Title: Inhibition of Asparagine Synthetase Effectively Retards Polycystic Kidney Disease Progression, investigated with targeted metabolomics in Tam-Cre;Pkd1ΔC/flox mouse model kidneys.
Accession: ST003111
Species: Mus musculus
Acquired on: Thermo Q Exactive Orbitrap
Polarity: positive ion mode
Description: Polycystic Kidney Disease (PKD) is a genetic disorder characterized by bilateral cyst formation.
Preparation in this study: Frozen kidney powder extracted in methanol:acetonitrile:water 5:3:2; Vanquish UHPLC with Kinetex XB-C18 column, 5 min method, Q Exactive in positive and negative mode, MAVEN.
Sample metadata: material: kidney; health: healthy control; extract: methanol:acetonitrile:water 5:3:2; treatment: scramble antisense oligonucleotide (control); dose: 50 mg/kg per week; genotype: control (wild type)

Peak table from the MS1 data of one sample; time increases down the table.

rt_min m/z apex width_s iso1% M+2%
1.05 218.139 5.2e5 4 10 -
1.06 153.066 5.8e5 9 7 -
1.06 217.118 2.6e5 9 - -
1.06 232.980 1.3e5 7 - -
1.06 262.165 9.6e4 4 - -
1.06 154.050 9.1e4 9 - -
1.07 90.008 1.2e5 2 - -
1.07 186.956 8.0e5 7 - -
1.07 184.060 2.6e5 9 12 -
1.07 221.092 7.6e4 8 - -
1.08 173.078 8.5e4 9 - -
1.09 100.011 6.0e5 60 - -
1.10 215.048 9.6e5 10 9 4
1.10 289.049 9.6e4 6 - -
1.11 298.115 1.6e5 9 - -
1.11 350.102 1.3e5 5 - -
1.12 250.093 1.5e5 7 - -
1.12 110.020 1.4e6 18 - -
1.12 90.526 1.1e6 55 - -
1.12 234.947 8.0e4 28 - -
1.13 89.008 7.8e4 16 - -
1.14 90.009 1.8e5 23 - -
1.14 190.017 1.3e5 8 - -
1.15 99.512 1.8e6 3 - -
1.16 111.020 1.3e6 20 - -
1.16 102.034 2.9e5 39 - -
1.16 143.040 9.7e4 45 - -
1.17 186.956 1.1e6 6 - -
1.19 99.512 1.7e6 1 - -
1.20 111.020 1.3e6 22 - -
1.20 113.528 8.6e4 58 - -
1.21 110.522 1.3e5 3 - -
1.21 82.537 5.4e5 59 - -
1.21 176.013 1.2e5 45 - -
1.24 81.521 3.9e5 49 - -
1.24 83.536 7.6e4 27 - -
1.24 99.512 1.9e6 2 - -
1.24 186.956 1.2e6 5 - -
1.24 176.972 7.3e5 15 - -
1.25 70.013 1.5e5 47 - -
1.25 100.014 1.2e5 56 - -
1.26 79.018 2.0e5 51 - -
1.27 158.003 4.8e5 46 - -
1.27 101.096 1.3e5 53 - -
1.28 73.532 9.2e4 46 - -
1.29 110.020 1.3e6 4 - -
1.29 99.014 3.5e5 20 - -
1.29 99.512 1.8e6 2 - -
1.30 367.150 9.2e4 15 20 -
1.31 307.059 1.9e5 15 - -
1.33 176.972 8.1e5 4 - -
1.34 87.004 2.3e5 49 - -
1.35 99.512 1.8e6 3 - -
1.35 101.509 1.1e5 55 - -
1.36 130.008 8.7e4 46 - -
1.37 223.064 9.7e4 53 - -
1.37 99.014 3.0e5 2 - -
1.38 110.020 1.4e6 7 - -
1.38 100.510 8.0e5 60 - -
1.38 119.086 5.7e5 63 - -
1.38 121.065 4.2e5 56 - -
1.39 99.512 1.9e6 3 - -
1.39 115.039 1.0e5 60 - -
1.40 87.081 2.6e5 44 - -
1.40 297.082 1.8e5 51 - -
1.40 120.081 6.6e5 19 9 -
1.40 167.090 5.7e5 19 4 -
1.41 112.528 2.1e5 53 - -
1.41 291.378 7.5e4 26 - -
1.41 99.014 3.4e5 2 - -
1.41 190.107 1.1e5 28 - -
1.43 125.986 1.0e5 50 - -
1.43 159.969 3.9e5 58 - -
1.44 99.512 1.8e6 2 - -
1.44 141.959 8.9e5 59 - -
1.44 186.956 1.4e6 11 - -
1.44 303.071 9.1e4 7 - -
1.47 110.020 1.3e6 8 - -
1.47 90.009 1.5e5 13 - -
1.48 77.999 1.7e5 54 - -
1.50 148.977 4.5e5 42 - -
1.50 172.097 2.4e5 25 - -
1.50 99.512 1.8e6 2 - -
1.50 171.993 6.5e5 46 - -
1.50 255.376 1.3e5 33 - -
1.51 108.518 1.1e5 53 - -
1.51 266.884 1.8e5 39 - -
1.53 292.376 2.7e5 44 - -
1.54 130.967 4.1e5 45 - -
1.54 99.014 3.1e5 6 - -
1.54 159.965 1.5e5 41 - -
1.54 110.522 1.3e5 19 - -
1.54 151.035 7.6e4 60 - -
1.56 99.512 1.7e6 1 - -
1.57 99.512 1.8e6 2 - -
1.58 254.949 9.3e4 38 - -
1.58 186.956 1.4e6 8 - -
1.59 99.014 3.1e5 3 - -
1.60 110.522 1.0e5 3 - -
1.60 275.889 3.0e5 38 - -
1.60 200.972 2.2e5 53 - -
1.60 236.939 2.1e5 39 - -
1.61 114.972 3.2e5 46 - -
1.61 283.263 9.6e4 77 - -
1.61 99.512 1.7e6 2 - -
1.61 146.081 1.9e5 20 - -
1.61 184.961 1.1e5 37 - -
1.62 110.522 9.2e4 1 - -
1.63 156.966 3.0e5 43 - -
1.64 99.512 1.7e6 2 - -
1.65 159.962 1.1e5 40 21 -
1.68 186.956 1.7e6 12 5 -
1.68 176.972 9.7e5 26 - -
1.68 204.967 2.2e5 32 - -
1.69 99.512 1.8e6 14 - -
1.69 99.014 2.7e5 2 - -
1.69 90.009 1.1e5 2 - -
1.70 194.118 2.2e5 2 - -
1.70 297.144 6.1e5 2 14 -
1.70 158.027 1.3e5 8 - -
1.71 303.884 5.6e5 38 - -
1.71 282.910 8.1e4 41 - -
1.71 220.118 9.1e5 2 10 -
1.71 497.116 4.4e5 1 39 -
1.71 523.571 1.1e5 1 - -
1.71 231.084 9.0e4 2 - -
1.71 203.139 8.2e4 4 - -
1.72 384.115 3.3e5 1 16 -
1.72 247.167 3.2e5 1 - -
1.72 332.589 1.3e5 1 - -
1.72 242.100 1.2e5 2 - -
1.72 90.008 1.1e5 2 - -
1.72 664.172 9.4e4 1 - -
1.72 365.193 2.2e5 1 - -
1.72 344.582 2.0e5 2 25 -
1.72 178.123 1.6e5 2 - -
1.72 173.078 9.9e4 2 - -
1.72 279.134 9.6e4 2 - -
1.72 371.037 9.0e4 2 34 -
1.72 376.208 7.7e4 1 - -
1.73 394.164 6.1e5 1 - -
1.73 396.881 2.4e5 1 - -
1.73 329.561 1.3e5 1 - -
1.73 359.104 1.3e5 2 - -
1.73 617.238 8.4e4 1 65 -
1.73 248.095 2.2e5 1 - -
1.73 243.183 1.6e5 1 - -
1.73 378.085 9.4e4 1 - -
1.74 376.124 5.0e5 1 19 -
1.74 165.055 4.2e5 1 - -
1.74 359.097 2.8e5 1 - -
1.74 183.065 2.4e5 1 - -
1.74 381.079 2.2e5 1 - -
1.74 256.850 1.4e5 1 - -
1.74 98.984 1.1e5 4 - -
1.74 234.134 8.9e4 1 - -
1.74 423.197 8.0e4 1 - -
1.74 178.053 3.8e5 2 - -
1.74 280.166 2.2e5 1 - -
1.74 427.722 1.8e5 1 - -
1.74 314.674 1.7e5 1 - -
1.74 228.069 1.4e5 1 - -
1.74 325.139 1.3e5 1 - -
1.74 243.134 1.1e5 1 - -
1.74 379.196 8.6e4 1 - -
1.75 311.160 2.0e6 1 15 -
1.75 709.935 7.3e5 1 - -
1.75 710.078 6.5e5 1 - -
1.75 828.089 5.8e5 1 - -
1.75 710.221 5.1e5 1 - -
1.75 217.105 4.6e5 1 - -
1.75 396.699 4.2e5 1 - -
1.75 828.424 3.4e5 1 - -
1.75 273.144 3.1e5 1 - -
1.75 827.923 3.0e5 1 188 -
1.75 621.319 2.8e5 1 - -
1.75 318.166 2.7e5 2 - -
1.75 195.123 2.5e5 1 - -
1.75 681.069 2.4e5 1 - -
1.75 794.246 2.0e5 1 83 -
1.75 110.522 1.8e5 6 - -
1.75 827.755 1.7e5 1 - -
1.75 621.444 1.6e5 1 - -
1.75 621.193 1.3e5 1 - -
1.75 680.926 1.3e5 1 - -
1.75 255.084 1.2e5 1 - -
1.75 392.148 1.2e5 1 - -
1.75 333.148 9.0e4 1 - -
1.75 148.958 8.0e4 10 - -
1.75 199.988 6.6e5 45 - -
1.75 413.141 4.8e5 1 - -
1.75 247.129 3.6e5 2 - -
1.75 215.091 2.1e5 1 - -
1.75 299.094 1.7e5 1 - -
1.75 90.008 1.2e5 3 - -
1.75 246.043 8.4e4 1 - -
1.75 229.155 2.0e6 1 10 -
1.75 663.627 1.3e6 1 57 -
1.75 292.153 2.6e5 1 - -
1.75 304.175 2.3e5 1 - -
1.75 314.092 1.4e5 1 - -
1.75 284.059 1.4e5 1 - -
1.75 480.201 1.2e5 1 - -
1.75 348.176 1.1e5 1 - -
1.75 292.121 8.7e4 1 - -
1.76 261.131 1.8e6 1 10 -
1.76 299.161 8.9e5 1 - -
1.76 149.956 6.5e5 22 - -
1.76 284.155 5.7e5 1 - -
1.76 256.175 5.4e5 1 - -
1.76 196.060 4.5e5 1 - -
1.76 304.150 4.4e5 1 - -
1.76 284.207 2.3e5 1 - -
1.76 121.029 2.2e5 1 - -
1.76 223.108 1.7e5 1 - -
1.76 295.165 1.5e5 2 - -
1.76 442.082 1.0e5 1 - -
1.76 256.075 9.7e4 3 - -
1.76 281.150 9.3e4 3 - -
1.76 176.074 1.5e6 2 8 5
1.76 275.110 8.6e5 1 - -
1.76 253.128 4.3e5 1 - -
1.76 159.092 2.9e5 1 - -
1.76 270.155 2.5e5 1 - -
1.76 267.134 2.1e5 1 - -
1.76 294.861 1.6e5 1 - -
1.76 587.609 1.6e5 1 101 -
1.76 237.123 1.5e5 2 - -
1.76 268.082 1.2e5 1 - -
1.76 184.097 8.5e4 4 - -
1.76 332.182 8.4e4 1 - -
1.76 535.579 8.0e4 1 - -
1.77 306.169 1.8e6 1 31 -
1.77 231.170 1.7e6 1 12 -
1.77 281.113 5.7e5 1 - -
1.77 178.134 4.9e5 1 - -
1.77 245.150 3.2e5 1 - -
1.77 234.079 2.4e5 3 - -
1.77 146.060 2.0e5 1 - -
1.77 269.150 1.7e5 2 - -
1.77 663.980 1.7e5 1 - -
1.77 326.087 1.4e5 1 - -
1.77 218.102 1.4e5 2 - -
1.77 203.091 1.2e5 1 - -
1.77 173.081 9.5e4 5 - -
1.77 308.091 8.9e4 4 - -
1.77 305.157 1.7e6 1 - -
1.77 251.139 7.6e5 1 - -
1.77 179.070 4.3e5 2 - -
1.77 274.111 3.5e5 1 - -
1.77 125.096 2.5e5 1 - -
1.77 359.131 2.4e5 1 - -
1.77 197.081 2.4e5 1 - -
1.77 390.139 2.2e5 1 - -
1.77 255.134 2.1e5 1 - -
1.77 313.139 1.4e5 1 - -
1.77 504.108 1.3e5 1 - -
1.77 227.983 1.1e5 18 - -
1.77 242.066 1.0e5 1 - -
1.77 200.092 9.9e4 2 - -
1.77 99.011 7.6e4 4 - -
1.78 319.138 1.8e6 1 14 -
1.78 295.129 1.1e6 1 - -
1.78 314.181 7.4e5 1 - -
1.78 348.070 3.6e5 3 - -
1.78 178.050 2.7e5 1 - -
1.78 236.095 2.6e5 1 - -
1.78 99.081 2.5e5 2 - -
1.78 204.033 2.3e5 1 - -
1.78 358.197 2.0e5 1 - -
1.78 356.960 1.7e5 1 - -
1.78 272.113 1.7e5 1 - -
1.78 287.160 1.6e5 1 - -
1.78 357.968 1.3e5 1 - -
1.78 308.116 1.2e5 1 - -
1.78 786.165 1.2e5 3 - -
1.78 186.112 1.1e5 2 - -
1.78 349.183 1.3e6 1 - -
1.78 265.155 1.3e6 1 - -
1.78 327.201 1.2e6 1 - -
1.78 172.097 7.4e5 2 - -
1.78 276.126 6.6e5 1 - -
1.78 305.077 5.9e5 1 - -
1.78 212.089 4.3e5 1 - -
1.78 297.154 3.8e5 1 - -
1.78 328.103 3.7e5 1 - -
1.78 180.102 3.3e5 1 - -
1.78 152.071 2.8e5 1 - -
1.78 439.101 2.6e5 2 - -
1.78 110.522 2.0e5 1 - -
1.78 420.041 1.9e5 4 54 -
1.78 211.058 1.6e5 1 - -
1.78 328.223 1.4e5 1 - -
1.78 209.081 1.1e5 1 - -
1.78 157.086 9.8e4 8 - -
1.78 202.053 9.5e4 3 - -
1.78 360.202 8.6e4 1 - -
1.78 218.085 8.1e4 1 - -
1.79 239.139 1.5e6 1 - -
1.79 244.154 1.2e6 1 - -
1.79 263.139 1.0e6 2 14 -
1.79 358.207 8.3e5 1 - -
1.79 467.164 7.8e5 1 - -
1.79 262.165 5.9e5 1 - -
1.79 481.179 5.5e5 1 - -
1.79 363.163 4.7e5 1 - -
1.79 151.039 4.0e5 1 - -
1.79 284.147 3.0e5 2 - -
1.79 341.181 2.2e5 1 - -
1.79 135.102 2.0e5 2 - -
1.79 157.084 2.0e5 2 - -
1.79 353.047 1.7e5 1 - -
1.79 459.197 1.5e5 1 - -
1.79 358.113 1.3e5 2 - -
1.79 346.197 1.2e5 2 - -
1.79 331.222 9.9e4 1 - -
1.79 267.134 9.7e4 1 - -
1.79 129.055 9.0e4 3 - -
1.79 333.154 8.6e4 1 - -
1.79 246.170 1.8e6 1 12 -
1.79 204.087 1.4e6 1 - -
1.79 230.102 8.9e5 2 11 -
1.79 393.209 8.6e5 1 - -
1.79 217.097 8.5e5 1 - -
1.79 371.228 8.5e5 1 - -
1.79 195.076 7.0e5 1 - -
1.79 377.146 6.8e5 1 - -
1.79 144.084 5.1e5 1 - -
1.79 262.111 4.6e5 1 - -
1.79 334.140 4.6e5 1 - -
1.79 227.128 4.2e5 1 - -
1.79 167.107 4.2e5 2 - -
1.79 182.081 3.8e5 1 - -
1.79 209.117 3.6e5 2 - -
1.79 387.162 3.5e5 1 - -
1.79 158.045 3.4e5 1 - -
1.79 302.150 3.1e5 1 - -
1.79 360.213 2.6e5 2 - -
1.79 203.128 2.3e5 1 - -
1.79 411.162 2.2e5 1 - -
1.79 406.207 2.2e5 2 - -
1.79 252.084 1.8e5 1 - -
1.79 185.117 1.7e5 5 - -
1.79 282.131 1.6e5 5 - -
1.79 382.207 1.5e5 1 - -
1.79 120.045 1.3e5 1 - -
1.79 149.096 1.3e5 5 - -
1.80 428.189 1.9e6 1 19 -
1.80 410.105 1.3e6 1 - -
1.80 402.233 7.7e5 1 - -
1.80 437.236 7.1e5 1 - -
1.80 327.101 6.4e5 1 - -
1.80 415.254 5.9e5 1 - -
1.80 432.087 3.6e5 1 - -
1.80 407.189 3.2e5 1 - -
1.80 185.081 2.9e5 2 - -
1.80 279.101 2.0e5 1 - -
1.80 173.117 1.9e5 1 - -
1.80 208.133 1.6e5 2 - -
1.80 212.092 1.6e5 2 - -
1.80 347.134 1.6e5 1 - -
1.80 462.190 1.5e5 1 - -
1.80 385.207 1.4e5 1 - -
1.80 261.090 1.2e5 2 - -
1.80 156.102 9.6e4 2 - -
1.80 230.567 9.3e4 1 - -
1.80 243.123 9.2e4 4 - -
1.80 186.058 8.5e4 3 - -
1.80 164.038 1.6e6 1 - -
1.80 301.212 1.2e6 1 - -
1.80 188.092 1.2e6 1 8 81
1.80 279.170 1.0e6 1 17 -
1.80 272.093 8.2e5 1 15 -
1.80 481.262 7.1e5 1 - -
1.80 446.260 6.7e5 1 - -
1.80 459.280 5.7e5 1 - -
1.80 130.159 4.0e5 1 - -
1.80 233.095 4.0e5 1 - -
1.80 207.138 4.0e5 1 - -
1.80 122.027 3.8e5 1 - -
1.80 451.215 3.1e5 1 - -
1.80 189.127 3.1e5 2 - -
1.80 170.081 2.7e5 1 - -
1.80 267.098 2.4e5 1 - -
1.80 425.159 2.1e5 1 - -
1.80 287.149 2.0e5 1 - -
1.80 302.196 1.8e5 1 - -
1.80 269.139 1.7e5 5 - -
1.80 165.055 1.6e5 2 - -
1.80 225.149 1.6e5 4 - -
1.80 90.008 1.4e5 4 - -
1.80 254.139 1.4e5 4 - -
1.80 418.207 1.3e5 1 - -
1.80 322.132 1.1e5 1 - -
1.80 180.138 1.1e5 1 - -
1.80 181.061 1.8e6 1 9 6
1.80 520.333 1.7e6 1 23 -
1.80 127.112 1.6e6 1 - -
1.80 240.159 1.3e6 1 - -
1.80 343.136 1.1e6 1 - -
